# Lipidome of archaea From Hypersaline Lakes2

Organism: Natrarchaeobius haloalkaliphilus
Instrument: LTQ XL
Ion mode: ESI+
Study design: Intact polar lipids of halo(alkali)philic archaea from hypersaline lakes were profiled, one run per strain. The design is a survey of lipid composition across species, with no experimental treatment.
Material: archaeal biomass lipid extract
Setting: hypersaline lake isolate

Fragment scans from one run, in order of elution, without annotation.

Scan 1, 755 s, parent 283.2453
{"data": [[89.0502,0.519],[133.1689,0.788],[149.1036,0.016],[150.9471,0.012],[177.2043,1.000],[195.2285,0.234],[196.1249,0.024],[221.2120,0.156],[222.1740,0.015],[239.2471,0.180],[265.1561,0.120],[266.2315,0.018]]}

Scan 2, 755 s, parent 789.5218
{"data": [[229.2137,0.026],[315.3133,0.157],[316.3885,0.017],[347.2662,0.035],[439.5068,0.027],[443.4288,0.386],[444.5065,0.044],[457.3667,0.394],[458.4030,0.043],[543.4898,0.506],[544.5512,0.064],[561.4835,0.086],[562.5583,0.016],[571.4302,0.020],[653.4241,0.011],[671.5148,1.000],[672.5594,0.186],[685.5067,0.039],[689.4353,0.062],[690.4448,0.015],[771.5157,0.786],[772.5723,0.174]]}

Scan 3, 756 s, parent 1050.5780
{"data": [[240.9453,0.384],[326.3739,0.151],[327.0263,0.681],[345.2025,0.319],[412.1804,0.154],[412.9811,0.717],[431.2013,0.465],[498.1371,0.147],[498.9659,1.000],[517.1912,0.548],[584.3322,0.214],[584.9998,0.910],[586.0091,0.225],[603.2695,0.569],[604.3089,0.159],[670.3637,0.170],[671.0001,0.824],[672.0641,0.308],[689.2081,0.372],[757.0338,0.835],[758.1292,0.219],[775.2701,0.234],[842.9799,0.562],[844.1682,0.144],[929.0211,0.286],[947.2703,0.155],[1015.0625,0.175],[1033.3798,0.203]]}

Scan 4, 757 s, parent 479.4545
{"data": [[133.1048,0.400],[134.1759,0.028],[161.1918,0.023],[177.1549,0.359],[178.1846,0.026],[195.2490,0.041],[197.1349,0.015],[221.2478,0.081],[239.1860,0.048],[255.3008,0.042],[265.2855,0.106],[283.2102,1.000],[284.3391,0.130],[285.2752,0.505],[329.2637,0.265],[330.3850,0.046],[372.9972,0.014],[391.4204,0.135],[435.3751,0.104],[436.4040,0.044],[459.3036,0.016]]}

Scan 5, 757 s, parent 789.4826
{"data": [[211.1904,0.011],[315.3016,0.154],[347.3433,0.023],[439.4362,0.019],[443.3737,0.366],[444.3799,0.024],[457.4018,0.349],[458.3719,0.028],[461.3221,0.011],[543.4278,0.428],[544.4974,0.048],[561.5458,0.070],[571.3490,0.010],[653.6190,0.015],[671.4514,1.000],[672.5960,0.150],[685.5104,0.061],[689.4525,0.086],[771.5522,0.760],[772.6970,0.143]]}

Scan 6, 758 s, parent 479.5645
{"data": [[133.1715,0.376],[134.0817,0.021],[141.1357,0.010],[177.1243,0.349],[195.2374,0.042],[197.1836,0.023],[221.2293,0.098],[239.2499,0.050],[265.2669,0.083],[283.2645,1.000],[284.2906,0.134],[285.3366,0.515],[286.3275,0.083],[329.2771,0.282],[330.2831,0.036],[392.3814,0.040],[417.2953,0.012],[435.4323,0.097],[436.4251,0.033],[443.3568,0.036],[459.3342,0.048],[460.4388,0.021],[461.4532,0.053],[462.5374,0.019],[463.4887,0.042],[477.4339,0.024]]}

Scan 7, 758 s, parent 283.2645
{"data": [[89.0629,0.446],[133.0615,0.984],[134.1404,0.043],[177.1226,1.000],[186.9159,0.023],[195.2247,0.103],[221.2086,0.114],[239.0629,0.167],[265.1418,0.158],[266.1652,0.012]]}

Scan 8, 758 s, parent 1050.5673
{"data": [[240.9625,0.429],[327.0590,0.719],[345.2394,0.375],[412.7242,0.706],[431.2871,0.441],[498.8366,1.000],[499.8949,0.192],[517.2452,0.617],[584.9765,0.985],[586.1378,0.169],[603.1556,0.462],[604.2684,0.155],[670.4807,0.194],[671.1305,0.991],[672.1855,0.174],[689.1497,0.475],[690.3287,0.153],[757.0156,0.700],[758.1686,0.215],[775.2820,0.226],[842.9606,0.421],[861.1966,0.148],[928.8629,0.215],[929.8664,0.150],[947.2704,0.157],[1032.7598,0.176],[1033.4283,0.237],[1048.1252,0.144]]}

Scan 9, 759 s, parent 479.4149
{"data": [[127.1340,0.013],[133.0271,0.451],[139.0518,0.017],[151.1655,0.010],[161.1936,0.023],[177.1746,0.350],[178.1586,0.036],[195.2218,0.037],[197.2399,0.025],[221.1637,0.103],[222.2469,0.011],[239.2499,0.036],[241.2804,0.045],[255.2826,0.045],[265.2268,0.105],[266.3143,0.012],[283.3014,1.000],[329.2028,0.285],[330.3192,0.052],[372.9030,0.013],[435.4646,0.099],[436.5092,0.034],[459.4703,0.015],[460.4510,0.011],[461.5527,0.014]]}

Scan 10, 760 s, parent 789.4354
{"data": [[211.2667,0.011],[229.2018,0.013],[315.3365,0.127],[347.4173,0.027],[439.3480,0.015],[443.3872,0.308],[444.4718,0.022],[457.4033,0.361],[458.4200,0.030],[461.2454,0.013],[543.4666,0.375],[544.4650,0.049],[561.4433,0.081],[571.4293,0.023],[653.5229,0.024],[671.4832,1.000],[672.4479,0.139],[685.5402,0.065],[689.4755,0.074],[771.4785,0.761],[772.5939,0.091]]}

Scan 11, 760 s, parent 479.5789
{"data": [[117.0750,0.016],[133.0984,0.391],[134.1537,0.025],[161.1749,0.018],[177.2251,0.363],[195.2087,0.045],[197.1709,0.028],[221.2324,0.096],[239.2366,0.046],[265.2623,0.090],[283.2685,1.000],[284.3275,0.148],[285.3072,0.478],[286.2234,0.089],[329.1832,0.315],[330.2456,0.061],[373.3208,0.024],[391.4205,0.169],[435.4537,0.137],[436.4503,0.031],[443.3480,0.041],[459.4846,0.061],[460.4140,0.039],[461.3713,0.076],[462.3557,0.046],[463.3997,0.087],[469.0098,0.015],[477.3289,0.043]]}

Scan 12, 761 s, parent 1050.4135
{"data": [[241.0934,0.284],[327.1614,0.607],[345.0705,0.255],[412.2715,0.201],[413.0641,0.459],[431.2915,0.389],[498.1337,0.174],[498.8591,0.846],[499.8648,0.151],[517.2377,0.521],[584.8538,1.000],[585.9469,0.200],[603.2639,0.566],[670.3040,0.151],[670.9954,0.682],[672.1057,0.297],[689.2557,0.452],[757.0491,0.659],[758.0578,0.229],[775.1829,0.206],[843.1166,0.427],[844.2396,0.158],[861.1917,0.170],[928.9150,0.161],[947.1951,0.168],[1014.7101,0.166],[1031.5447,0.131],[1033.0391,0.243]]}

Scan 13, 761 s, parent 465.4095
{"data": [[97.0762,0.011],[99.1292,0.015],[113.0812,0.032],[125.0952,0.010],[127.1308,0.018],[133.0678,0.349],[134.1474,0.014],[161.1725,0.011],[177.0929,0.318],[178.2232,0.026],[183.1149,0.029],[195.1617,0.032],[221.1616,0.065],[222.1982,0.010],[226.9994,0.042],[239.2618,0.040],[265.2349,0.077],[266.2489,0.012],[271.2485,0.338],[283.1899,1.000],[284.2400,0.125],[315.2672,0.212],[316.2578,0.038],[358.9689,0.014],[421.4713,0.098],[422.5180,0.020],[445.4342,0.015],[447.4422,0.022]]}

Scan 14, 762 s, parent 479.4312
{"data": [[113.0087,0.019],[133.1269,0.431],[177.1950,0.338],[197.1893,0.017],[221.2202,0.090],[239.2408,0.029],[241.2206,0.076],[265.2967,0.097],[283.1636,1.000],[284.2659,0.163],[329.3400,0.276],[330.4042,0.039],[391.4190,0.128],[435.5013,0.147],[459.4103,0.017],[460.4380,0.020]]}

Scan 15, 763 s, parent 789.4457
{"data": [[229.1627,0.017],[315.2850,0.113],[316.3424,0.012],[347.3324,0.029],[439.3719,0.020],[443.3815,0.339],[444.4123,0.039],[457.3116,0.337],[458.4121,0.047],[541.1805,0.014],[543.4002,0.383],[544.4918,0.063],[561.5171,0.075],[571.2598,0.012],[585.4802,0.010],[671.4890,1.000],[672.5903,0.172],[685.5179,0.068],[686.6341,0.011],[688.8817,0.010],[689.4943,0.064],[706.0526,0.011],[761.2396,0.011],[769.6634,0.017],[771.5788,0.758],[772.6932,0.140]]}

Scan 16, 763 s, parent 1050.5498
{"data": [[240.8606,0.324],[326.9594,0.742],[345.2717,0.358],[384.2453,0.169],[412.9733,0.606],[431.0828,0.417],[498.3350,0.205],[499.0214,0.909],[517.1935,0.667],[584.4520,0.252],[585.0707,0.806],[586.0662,0.213],[603.2573,0.539],[670.9404,1.000],[672.0276,0.265],[689.2546,0.491],[756.8923,0.857],[758.1401,0.186],[775.2202,0.214],[843.0520,0.430],[929.1519,0.223],[947.0717,0.157],[1013.4854,0.155],[1014.6757,0.292],[1030.9965,0.179],[1031.7651,0.169],[1033.0388,0.254],[1047.8275,0.289]]}

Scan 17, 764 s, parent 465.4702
{"data": [[98.9511,0.019],[113.0267,0.041],[117.1107,0.017],[133.1316,0.348],[161.2076,0.020],[177.1781,0.338],[195.2158,0.031],[221.2316,0.081],[227.1645,0.035],[239.1723,0.029],[265.2448,0.081],[266.2827,0.012],[271.2253,0.353],[272.2762,0.072],[283.2335,1.000],[284.2869,0.133],[315.2077,0.230],[316.2996,0.031],[359.1053,0.027],[377.3752,0.132],[378.4471,0.026],[421.4691,0.099],[422.3221,0.028],[447.3493,0.016]]}

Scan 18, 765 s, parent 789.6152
{"data": [[211.2561,0.017],[229.2785,0.018],[315.3384,0.147],[439.3874,0.014],[443.4142,0.325],[444.4096,0.045],[457.3874,0.317],[458.4570,0.051],[461.4024,0.011],[541.2006,0.016],[543.4836,0.414],[544.6242,0.044],[561.3449,0.072],[562.5009,0.016],[585.4272,0.020],[671.4587,1.000],[672.4948,0.137],[685.6004,0.050],[689.4725,0.060],[705.9431,0.018],[761.0795,0.011],[771.5214,0.778],[772.5852,0.146]]}

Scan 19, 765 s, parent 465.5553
{"data": [[113.0668,0.031],[127.1453,0.014],[133.1107,0.400],[177.0949,0.326],[178.1847,0.027],[183.2057,0.028],[195.2091,0.035],[221.2437,0.085],[227.2769,0.045],[239.2547,0.055],[265.2296,0.103],[271.2870,0.384],[272.2850,0.055],[283.2283,1.000],[284.2950,0.113],[315.2981,0.249],[316.3113,0.048],[359.2375,0.022],[403.3839,0.017],[421.4948,0.107],[429.3214,0.014],[431.2326,0.017],[445.2659,0.033],[447.4171,0.081],[448.4672,0.038],[449.4696,0.047],[457.5057,0.073],[463.4936,0.027]]}

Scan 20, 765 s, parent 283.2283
{"data": [[89.1251,0.648],[90.0844,0.015],[134.1391,0.047],[150.9682,0.021],[177.1629,1.000],[195.1564,0.271],[239.2890,0.125],[265.2665,0.114],[266.1655,0.019]]}

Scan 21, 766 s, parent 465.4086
{"data": [[97.0663,0.013],[117.1045,0.019],[127.1050,0.027],[133.1218,0.320],[134.1084,0.023],[161.0299,0.010],[177.0926,0.323],[178.1297,0.039],[183.0561,0.037],[195.2417,0.031],[221.1684,0.078],[227.1196,0.038],[239.2401,0.038],[265.2674,0.097],[271.2422,0.372],[283.2463,1.000],[284.2712,0.089],[315.2373,0.206],[316.2954,0.051],[377.3639,0.099],[421.4677,0.096],[422.4648,0.022],[446.4842,0.013],[447.3441,0.020]]}

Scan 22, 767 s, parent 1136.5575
{"data": [[240.9428,0.199],[327.0314,0.683],[345.1100,0.243],[412.9121,0.547],[431.2503,0.337],[498.8466,0.971],[500.0415,0.116],[517.2688,0.435],[584.9621,0.793],[586.0057,0.175],[603.2619,0.361],[671.0151,1.000],[672.2095,0.268],[689.1855,0.311],[690.2756,0.123],[756.5518,0.116],[757.1761,0.535],[758.1827,0.201],[775.1973,0.156],[843.0374,0.514],[844.1172,0.151],[861.1732,0.124],[928.9912,0.269],[1015.0391,0.116],[1099.8351,0.118],[1100.9385,0.128],[1117.7810,0.118],[1119.5446,0.114]]}

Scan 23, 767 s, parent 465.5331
{"data": [[127.0370,0.021],[133.1566,0.345],[161.1686,0.019],[177.1067,0.299],[178.2041,0.024],[195.2200,0.039],[221.2170,0.066],[227.0636,0.048],[239.2698,0.032],[265.2712,0.090],[271.2378,0.342],[283.1807,1.000],[284.2766,0.101],[315.2783,0.190],[316.3882,0.034],[377.3106,0.119],[378.3742,0.023],[405.4052,0.020],[420.9240,0.016],[422.4571,0.028],[431.4774,0.015],[445.4646,0.027],[446.8271,0.028],[447.4449,0.055],[448.5382,0.024],[449.3980,0.056],[457.3204,0.047],[463.4711,0.032]]}

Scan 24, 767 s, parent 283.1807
{"data": [[89.0811,0.374],[130.9812,0.016],[133.1433,0.856],[134.1578,0.020],[177.1892,1.000],[178.1426,0.085],[195.2290,0.171],[221.1622,0.050],[265.2328,0.128],[266.2111,0.010]]}

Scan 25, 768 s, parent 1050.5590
{"data": [[241.0483,0.317],[327.1313,0.691],[345.2305,0.268],[385.3380,0.219],[412.7849,0.737],[431.2888,0.390],[499.0206,1.000],[517.2364,0.543],[584.3475,0.251],[585.0423,0.883],[603.2556,0.505],[670.9830,0.984],[672.1059,0.270],[689.2202,0.393],[757.0508,0.762],[758.0397,0.221],[775.3279,0.216],[842.9599,0.459],[928.9257,0.270],[947.2469,0.224],[1013.1651,0.230],[1015.4213,0.338],[1030.7627,0.263],[1031.4045,0.294],[1032.6599,0.264],[1033.4489,0.265],[1047.8075,0.232],[1048.8529,0.221]]}

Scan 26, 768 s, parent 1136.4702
{"data": [[241.0140,0.298],[326.8650,0.813],[327.9913,0.143],[345.1961,0.244],[412.4150,0.269],[413.0941,0.408],[431.2377,0.496],[498.9767,1.000],[500.0587,0.161],[517.1501,0.380],[583.7846,0.135],[584.9155,0.985],[585.9814,0.240],[603.2061,0.509],[670.4124,0.280],[671.0297,0.774],[671.9832,0.251],[689.2952,0.415],[756.3994,0.226],[757.0466,0.723],[758.0984,0.257],[775.2873,0.219],[842.9913,0.670],[861.2109,0.166],[929.0210,0.398],[1014.8311,0.161],[1015.9509,0.153],[1119.3195,0.139]]}

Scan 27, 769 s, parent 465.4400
{"data": [[117.0256,0.021],[133.1288,0.358],[151.1332,0.014],[177.1674,0.317],[178.2057,0.015],[183.1227,0.032],[195.2075,0.038],[221.1160,0.085],[227.1141,0.040],[228.0884,0.015],[239.1710,0.039],[265.1638,0.102],[271.3143,0.367],[283.1749,1.000],[284.2609,0.112],[315.2986,0.264],[316.3775,0.047],[333.2699,0.018],[359.1430,0.017],[377.4116,0.126],[421.4804,0.101],[422.4971,0.022],[447.0769,0.021]]}

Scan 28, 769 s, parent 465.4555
{"data": [[117.0731,0.014],[133.1127,0.388],[177.2107,0.296],[178.1953,0.021],[183.1407,0.044],[195.1125,0.042],[221.1751,0.077],[227.1015,0.044],[265.2295,0.099],[271.2225,0.406],[272.2762,0.070],[283.2085,1.000],[284.2538,0.101],[315.2367,0.246],[316.2947,0.033],[359.2511,0.025],[377.4209,0.111],[378.4201,0.042],[405.2548,0.018],[407.3764,0.014],[421.3822,0.131],[445.4318,0.030],[446.2048,0.014],[447.3063,0.088],[448.3873,0.032],[449.3389,0.046],[457.5082,0.038],[463.4354,0.040]]}

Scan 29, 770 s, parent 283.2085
{"data": [[90.0281,0.011],[131.0522,0.036],[177.1824,1.000],[195.2349,0.222],[221.1627,0.068],[222.2230,0.020],[239.2463,0.068],[240.0448,0.023],[265.2854,0.064]]}

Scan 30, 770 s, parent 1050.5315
{"data": [[240.9916,0.354],[326.9779,0.717],[345.2360,0.396],[384.3280,0.227],[385.3531,0.184],[412.3588,0.243],[412.9759,0.486],[431.1522,0.297],[498.9549,1.000],[517.2587,0.352],[584.9564,0.976],[603.2078,0.500],[670.5424,0.449],[671.1736,0.631],[689.2540,0.356],[690.4683,0.177],[756.9468,0.839],[758.1471,0.264],[775.2466,0.306],[842.9103,0.340],[928.9700,0.308],[1013.3477,0.346],[1014.6545,0.240],[1030.4885,0.277],[1031.4663,0.302],[1032.5295,0.184],[1033.3953,0.407],[1047.8931,0.359]]}

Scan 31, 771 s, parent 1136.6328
{"data": [[241.0899,0.315],[259.2380,0.128],[326.9503,0.609],[345.1251,0.250],[412.9421,0.543],[431.2403,0.307],[498.8713,0.948],[499.9577,0.143],[517.2542,0.430],[518.4113,0.110],[584.1423,0.204],[585.0051,0.722],[585.8857,0.274],[603.2591,0.480],[670.9865,1.000],[672.0009,0.195],[689.3320,0.321],[756.4404,0.238],[757.1291,0.609],[758.0690,0.178],[775.2044,0.227],[842.4103,0.157],[843.2733,0.514],[928.7883,0.295],[1014.9225,0.186],[1100.1815,0.118],[1101.0559,0.155],[1118.8892,0.121]]}

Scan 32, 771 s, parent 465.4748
{"data": [[99.1346,0.012],[127.0751,0.018],[133.0627,0.354],[134.1556,0.023],[161.1286,0.023],[177.1517,0.320],[183.0810,0.028],[195.1645,0.051],[221.2403,0.060],[227.2497,0.039],[239.2578,0.043],[265.2174,0.078],[266.2501,0.011],[271.3027,0.352],[283.2621,1.000],[284.3223,0.101],[315.2423,0.216],[316.3283,0.040],[358.9748,0.010],[378.4520,0.014],[421.3945,0.112],[422.3887,0.024],[445.4888,0.018],[447.4274,0.025]]}

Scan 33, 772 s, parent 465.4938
{"data": [[127.1560,0.025],[134.0688,0.021],[177.0919,0.334],[178.2243,0.021],[195.2080,0.035],[221.2014,0.096],[227.2254,0.055],[239.2736,0.043],[265.3341,0.085],[266.2781,0.017],[271.2444,0.403],[283.1786,1.000],[284.2830,0.111],[315.2567,0.263],[316.2762,0.047],[377.3890,0.122],[378.4209,0.028],[405.3874,0.018],[407.3857,0.019],[420.9680,0.020],[430.3772,0.016],[445.3131,0.026],[446.2380,0.023],[447.3152,0.088],[448.5405,0.047],[449.4952,0.063],[457.5613,0.045],[463.3919,0.046]]}

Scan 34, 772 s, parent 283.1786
{"data": [[91.1097,0.013],[133.1480,1.000],[134.1643,0.041],[196.1188,0.013],[221.1495,0.085],[265.2600,0.165],[266.1244,0.082]]}

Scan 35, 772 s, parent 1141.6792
{"data": [[327.0042,0.470],[327.9414,0.304],[412.9879,0.377],[413.9407,0.329],[498.8732,0.464],[500.0090,0.497],[518.2484,0.285],[584.9567,0.357],[585.9875,0.535],[587.0582,0.423],[625.3406,0.603],[671.0385,0.309],[672.0433,0.480],[673.0878,0.540],[711.3841,0.814],[712.4433,0.282],[758.3404,0.438],[759.1475,0.351],[797.5070,0.796],[798.5326,0.289],[844.9106,0.519],[883.4833,0.575],[884.4922,0.297],[930.9812,0.318],[969.4931,0.564],[1055.5358,1.000],[1056.5958,0.461],[1121.3486,0.615]]}

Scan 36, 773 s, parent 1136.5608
{"data": [[241.1422,0.228],[259.1424,0.125],[326.9213,0.796],[327.9141,0.132],[345.2272,0.320],[412.9207,0.609],[431.3262,0.385],[498.9355,1.000],[500.1177,0.130],[517.1921,0.397],[584.2704,0.274],[585.1063,0.865],[586.0889,0.196],[603.2501,0.459],[604.3466,0.156],[670.3469,0.195],[671.0405,0.818],[672.1245,0.183],[689.2407,0.376],[690.3724,0.135],[756.9634,0.830],[758.2236,0.177],[775.3056,0.244],[842.9892,0.433],[861.2303,0.128],[929.1129,0.260],[1100.6790,0.115],[1119.3389,0.136]]}

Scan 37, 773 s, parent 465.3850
{"data": [[113.1071,0.039],[127.1052,0.016],[133.0785,0.366],[134.1529,0.023],[177.1238,0.331],[178.2040,0.052],[183.1405,0.050],[195.2012,0.048],[221.2519,0.101],[239.2220,0.033],[265.2289,0.086],[271.2856,0.424],[283.2068,1.000],[284.2455,0.094],[315.2645,0.283],[316.3521,0.042],[359.2328,0.023],[377.4645,0.153],[421.4579,0.093],[422.3946,0.045],[445.4689,0.013],[447.3377,0.022]]}

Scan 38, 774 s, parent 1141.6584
{"data": [[327.0918,0.508],[328.0070,0.332],[412.9526,0.471],[413.9815,0.360],[498.9146,0.578],[499.9898,0.662],[518.1860,0.412],[585.0756,0.418],[585.9800,0.508],[587.0969,0.603],[625.4523,0.699],[671.9733,0.520],[673.0099,0.894],[711.3791,1.000],[758.1171,0.591],[759.0061,0.835],[797.4498,0.953],[844.2138,0.307],[845.2470,0.552],[883.3612,0.797],[884.5544,0.497],[931.0298,0.410],[969.5247,0.753],[970.6407,0.436],[1016.8381,0.312],[1055.5803,0.941],[1056.6765,0.583],[1121.2905,0.762]]}

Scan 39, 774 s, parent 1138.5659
{"data": [[241.2433,0.220],[326.9511,0.797],[345.2874,0.277],[412.8502,0.697],[413.9329,0.142],[431.2525,0.401],[498.2416,0.207],[498.9133,0.819],[499.9307,0.303],[517.1578,0.408],[584.3029,0.201],[585.0861,0.984],[586.0316,0.301],[603.1696,0.505],[604.2231,0.164],[670.4886,0.189],[671.1107,1.000],[672.0932,0.344],[689.1828,0.356],[757.0798,0.861],[758.0427,0.259],[775.1974,0.226],[842.9866,0.670],[843.9800,0.235],[861.2689,0.145],[929.1387,0.337],[1015.0454,0.169],[1119.1436,0.275]]}

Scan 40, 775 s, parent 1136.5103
{"data": [[241.0768,0.260],[326.9725,0.836],[345.1414,0.276],[412.2490,0.123],[412.9466,0.531],[431.2305,0.383],[498.0105,0.106],[498.9120,0.892],[500.0433,0.128],[517.1317,0.421],[584.8982,1.000],[585.9933,0.242],[603.1951,0.477],[670.3892,0.120],[671.0427,0.935],[672.1601,0.238],[689.1966,0.382],[756.9152,0.833],[758.0829,0.234],[775.1730,0.255],[843.0900,0.377],[844.1490,0.126],[861.1862,0.152],[928.3792,0.121],[929.2107,0.232],[930.0610,0.119],[1015.1080,0.163],[1119.3406,0.149]]}

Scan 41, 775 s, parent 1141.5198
{"data": [[327.1130,0.329],[328.0629,0.277],[412.7697,0.355],[413.7125,0.359],[431.2621,0.254],[498.9587,0.421],[499.9476,0.578],[584.9384,0.479],[586.0646,0.680],[625.3830,0.624],[670.8085,0.352],[672.0087,0.573],[672.9750,0.479],[690.4523,0.288],[711.4453,0.815],[756.9053,0.253],[757.9454,0.468],[759.0735,0.534],[797.5506,0.762],[844.1627,0.254],[844.9929,0.383],[883.4373,0.642],[884.4739,0.422],[969.4949,0.676],[970.5271,0.374],[1055.5352,1.000],[1056.5519,0.569],[1121.3064,0.526]]}

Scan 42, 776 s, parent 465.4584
{"data": [[97.1330,0.020],[111.1210,0.026],[117.0834,0.021],[127.1634,0.030],[133.1316,0.449],[134.1765,0.025],[161.1166,0.021],[183.1221,0.035],[195.1780,0.039],[221.1996,0.097],[227.0769,0.056],[265.2858,0.089],[271.1963,0.468],[272.2953,0.100],[283.2179,1.000],[284.2923,0.139],[315.2308,0.202],[316.2580,0.045],[359.2096,0.024],[377.3364,0.150],[378.3978,0.015],[421.4912,0.105],[422.4632,0.016],[447.1873,0.025]]}

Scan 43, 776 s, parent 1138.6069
{"data": [[240.9339,0.248],[327.0797,0.632],[345.1263,0.268],[412.2496,0.196],[412.9711,0.593],[431.1743,0.427],[498.9243,0.859],[500.0042,0.151],[517.1995,0.446],[584.9487,1.000],[586.0703,0.284],[603.1783,0.465],[604.2553,0.140],[670.4266,0.218],[671.0358,0.926],[672.0341,0.324],[689.2803,0.431],[757.0335,0.798],[758.0657,0.223],[775.2171,0.227],[843.1614,0.520],[844.1006,0.172],[861.2146,0.150],[928.4255,0.140],[929.1418,0.315],[1014.6421,0.151],[1033.3148,0.141],[1119.2407,0.268]]}

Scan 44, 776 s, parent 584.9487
{"data": [[155.1332,0.053],[241.0680,0.071],[326.9126,0.258],[404.2203,0.080],[412.1447,0.564],[412.8997,0.412],[498.9211,1.000]]}

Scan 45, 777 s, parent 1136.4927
{"data": [[241.0895,0.263],[259.1092,0.099],[327.0491,0.621],[345.1724,0.190],[412.0506,0.123],[412.9411,0.597],[431.1679,0.357],[498.0492,0.099],[498.8961,0.938],[500.0874,0.142],[517.2955,0.370],[583.8907,0.095],[584.9980,1.000],[586.0557,0.271],[603.2426,0.540],[604.2974,0.106],[670.3750,0.170],[671.0837,0.901],[672.1531,0.259],[689.1528,0.305],[757.0648,0.702],[758.0015,0.205],[775.2841,0.184],[843.0576,0.565],[844.0963,0.163],[861.2658,0.098],[929.0606,0.178],[1014.8960,0.145]]}

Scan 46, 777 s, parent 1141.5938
{"data": [[326.9663,0.078],[412.9216,0.059],[498.7429,0.046],[499.8602,0.080],[501.1096,0.042],[584.8001,0.054],[585.9105,0.086],[586.9843,0.071],[604.2943,0.046],[625.4955,0.077],[672.0280,0.080],[673.1855,0.082],[711.4072,0.099],[712.3223,0.048],[758.1303,0.059],[759.0125,0.088],[797.3414,0.071],[798.4362,0.045],[844.5709,0.086],[883.4423,0.110],[884.4888,0.052],[931.0385,0.040],[969.5931,0.088],[970.5976,0.049],[1055.5784,0.147],[1056.7019,0.085],[1121.4454,0.059],[1141.5918,1.000]]}

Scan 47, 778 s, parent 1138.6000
{"data": [[241.0762,0.207],[327.0368,0.584],[345.1119,0.280],[412.2643,0.180],[413.0052,0.462],[431.2607,0.327],[498.2911,0.167],[498.9291,0.732],[500.0519,0.197],[517.2064,0.373],[584.2799,0.142],[585.0071,0.792],[586.0577,0.255],[603.2576,0.450],[670.9581,1.000],[672.0945,0.274],[689.1983,0.339],[756.3043,0.126],[757.0557,0.642],[758.0475,0.263],[775.2703,0.169],[842.5369,0.166],[843.2003,0.326],[844.1395,0.125],[928.6114,0.126],[929.2879,0.229],[1014.9214,0.156],[1119.2925,0.174]]}

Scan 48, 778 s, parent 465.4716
{"data": [[117.1355,0.017],[127.1526,0.017],[133.1188,0.301],[134.1788,0.014],[177.1049,0.322],[178.0941,0.015],[183.1548,0.038],[195.2238,0.037],[221.1519,0.073],[222.2413,0.019],[227.1212,0.043],[239.2603,0.019],[265.2216,0.076],[266.1840,0.012],[271.2689,0.359],[272.2713,0.048],[283.2454,1.000],[284.2965,0.131],[315.2052,0.259],[316.2483,0.036],[359.3946,0.018],[377.4076,0.132],[378.4266,0.022],[447.3505,0.026]]}

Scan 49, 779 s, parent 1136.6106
{"data": [[240.8740,0.271],[326.8899,0.774],[345.1779,0.234],[412.4390,0.123],[413.0422,0.562],[431.1729,0.364],[498.0758,0.131],[498.9195,0.926],[499.9615,0.176],[517.3071,0.404],[584.4435,0.396],[585.0497,0.722],[586.0355,0.201],[603.2343,0.473],[604.2826,0.122],[670.9526,1.000],[672.0354,0.308],[689.1558,0.356],[756.2745,0.142],[757.0555,0.748],[758.0569,0.194],[775.1818,0.213],[843.0249,0.572],[861.2619,0.185],[929.1370,0.188],[1015.1671,0.156],[1033.2930,0.123],[1101.0359,0.114]]}

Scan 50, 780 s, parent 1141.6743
{"data": [[327.0652,0.491],[412.9217,0.366],[413.8875,0.311],[498.9160,0.557],[499.9852,0.470],[500.9935,0.397],[584.5130,0.290],[586.0804,0.500],[587.0574,0.486],[625.3714,0.591],[672.0117,0.593],[673.0184,0.604],[711.4233,0.761],[758.0171,0.441],[759.0409,0.551],[777.3962,0.303],[797.5026,0.791],[798.5819,0.380],[843.9378,0.348],[845.0328,0.606],[883.5423,0.776],[884.4388,0.342],[931.2021,0.365],[969.5740,0.694],[970.5801,0.422],[1055.4984,1.000],[1056.5194,0.681],[1121.3427,0.699]]}

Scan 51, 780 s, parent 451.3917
{"data": [[113.0708,0.019],[117.1539,0.018],[133.1471,0.426],[177.1785,0.334],[178.1145,0.030],[195.2138,0.038],[213.1343,0.058],[221.1962,0.096],[227.2704,0.044],[239.2613,0.034],[257.2122,0.490],[258.3161,0.075],[265.1148,0.128],[266.1373,0.013],[283.2612,1.000],[284.3232,0.108],[301.2130,0.246],[302.2442,0.039],[345.1624,0.016],[363.3417,0.172],[407.4479,0.080]]}
